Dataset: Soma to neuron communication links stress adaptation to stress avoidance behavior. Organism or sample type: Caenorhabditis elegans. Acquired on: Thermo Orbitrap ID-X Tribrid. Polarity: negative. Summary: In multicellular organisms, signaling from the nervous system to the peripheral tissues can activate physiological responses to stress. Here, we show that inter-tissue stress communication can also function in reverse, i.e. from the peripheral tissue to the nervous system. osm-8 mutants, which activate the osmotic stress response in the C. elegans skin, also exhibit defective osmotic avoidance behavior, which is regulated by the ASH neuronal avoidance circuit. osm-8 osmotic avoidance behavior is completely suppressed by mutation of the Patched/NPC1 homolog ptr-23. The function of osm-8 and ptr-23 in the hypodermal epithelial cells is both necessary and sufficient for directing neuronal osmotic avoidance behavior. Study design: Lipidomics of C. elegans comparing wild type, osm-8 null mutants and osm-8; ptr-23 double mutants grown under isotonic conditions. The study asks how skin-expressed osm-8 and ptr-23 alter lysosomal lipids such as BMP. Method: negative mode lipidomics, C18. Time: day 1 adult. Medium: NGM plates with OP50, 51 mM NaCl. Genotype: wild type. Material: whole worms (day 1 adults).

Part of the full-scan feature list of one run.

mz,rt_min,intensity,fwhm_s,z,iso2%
645.295,8.79,7.7e4,14,-,-
323.150,8.79,5.7e4,122,-,-
474.242,8.79,4.6e4,53,-,-
461.239,8.82,2.1e5,665,-,-
455.301,8.82,5.7e4,96,-,-
529.302,8.82,5.5e4,158,-,-
485.312,8.82,5.1e4,104,-,-
399.311,8.82,4.6e4,12,-,-
814.538,8.85,3.2e5,11,1,-
836.544,8.85,2.0e5,12,1,-
776.522,8.85,1.6e5,12,1,-
479.374,8.85,1.1e5,17,-,-
765.470,8.85,9.6e4,6,-,-
591.338,8.85,5.8e4,94,-,-
256.200,8.87,9.0e4,114,-,-
409.332,8.87,5.8e4,15,-,-
932.562,8.90,2.5e5,17,1,19
822.528,8.90,1.7e5,9,1,-
473.385,8.90,1.2e5,8,-,-
469.390,8.90,9.1e4,9,-,-
726.507,8.90,8.3e4,9,-,-
359.244,8.90,6.2e4,352,-,-
765.526,8.90,5.8e4,26,-,-
476.258,8.90,5.5e4,132,-,-
497.384,8.90,4.7e4,14,-,-
331.213,8.90,4.6e4,44,-,-
273.979,8.90,4.5e4,21,-,-
760.549,8.92,1.9e5,9,1,-
853.534,8.92,6.8e4,12,-,-
284.122,8.92,5.1e4,56,-,-
557.333,8.92,4.5e4,27,-,-
740.523,8.95,4.7e4,8,-,-
722.476,8.97,3.4e5,9,1,-
750.528,8.97,2.2e5,9,1,-
870.546,8.97,1.1e5,6,-,-
337.236,8.97,5.5e4,12,-,-
517.229,8.97,5.0e4,40,-,-
862.559,9.00,6.0e4,9,-,-
779.486,9.02,1.1e5,8,-,-
746.497,9.05,2.5e5,11,1,-
784.512,9.05,1.5e5,11,1,-
834.528,9.05,7.7e4,15,-,-
868.510,9.05,5.0e4,6,-,-
908.562,9.10,1.7e5,11,1,-
764.523,9.10,1.2e5,26,-,-
721.481,9.10,1.0e5,9,-,-
758.534,9.10,5.3e4,8,-,-
314.010,9.10,5.2e4,34,-,-
311.114,9.10,4.8e4,93,-,-
738.499,9.12,5.5e4,8,-,-
408.348,9.15,1.0e5,9,-,-
543.499,9.15,5.0e4,6,-,-
503.213,9.15,4.9e4,9,-,-
453.358,9.15,4.4e4,14,-,-
896.563,9.18,1.3e5,9,1,-
794.497,9.18,6.1e4,26,-,-
330.164,9.18,6.0e4,225,-,-
780.485,9.18,5.6e4,14,-,-
790.537,9.20,2.5e5,8,1,-
331.212,9.20,4.9e4,11,-,-
253.181,9.20,4.5e4,55,-,-
359.207,9.23,1.6e5,576,-,-
772.513,9.23,1.5e5,8,1,-
411.384,9.23,1.3e5,12,-,-
705.473,9.23,1.3e5,9,1,-
742.502,9.23,9.4e4,6,-,-
474.286,9.23,4.6e4,15,-,-
965.536,9.25,1.9e5,8,1,-
752.523,9.25,1.4e5,9,-,-
339.217,9.25,5.2e4,62,-,-
416.237,9.25,5.1e4,126,-,-
297.098,9.25,4.6e4,17,-,-
768.518,9.28,1.5e5,8,1,-
315.218,9.28,7.7e4,449,-,-
388.205,9.28,6.0e4,454,-,-
301.093,9.28,6.0e4,47,-,-
632.510,9.30,1.4e5,8,-,-
687.480,9.30,1.4e5,9,-,-
407.314,9.30,1.2e5,8,-,-
771.517,9.30,1.1e5,8,-,-
714.507,9.30,1.0e5,8,-,-
471.296,9.30,6.5e4,224,-,-
513.270,9.30,5.9e4,330,-,-
274.101,9.30,5.1e4,52,-,-
563.271,9.30,5.1e4,34,-,-
881.517,9.30,5.0e4,6,-,-
334.159,9.30,5.0e4,110,-,-
730.502,9.30,4.9e4,6,-,-
439.306,9.30,4.6e4,50,-,-
615.520,9.33,1.7e5,8,-,-
735.496,9.33,1.4e5,6,-,-
691.551,9.33,1.1e5,6,-,-
645.497,9.33,9.4e4,6,-,-
369.192,9.33,8.9e4,206,-,-
395.192,9.33,6.1e4,49,-,-
401.290,9.33,5.9e4,72,-,-
563.307,9.33,5.3e4,34,-,-
409.332,9.33,5.3e4,65,-,-
853.578,9.35,2.9e5,20,1,-
469.317,9.35,5.8e4,33,-,-
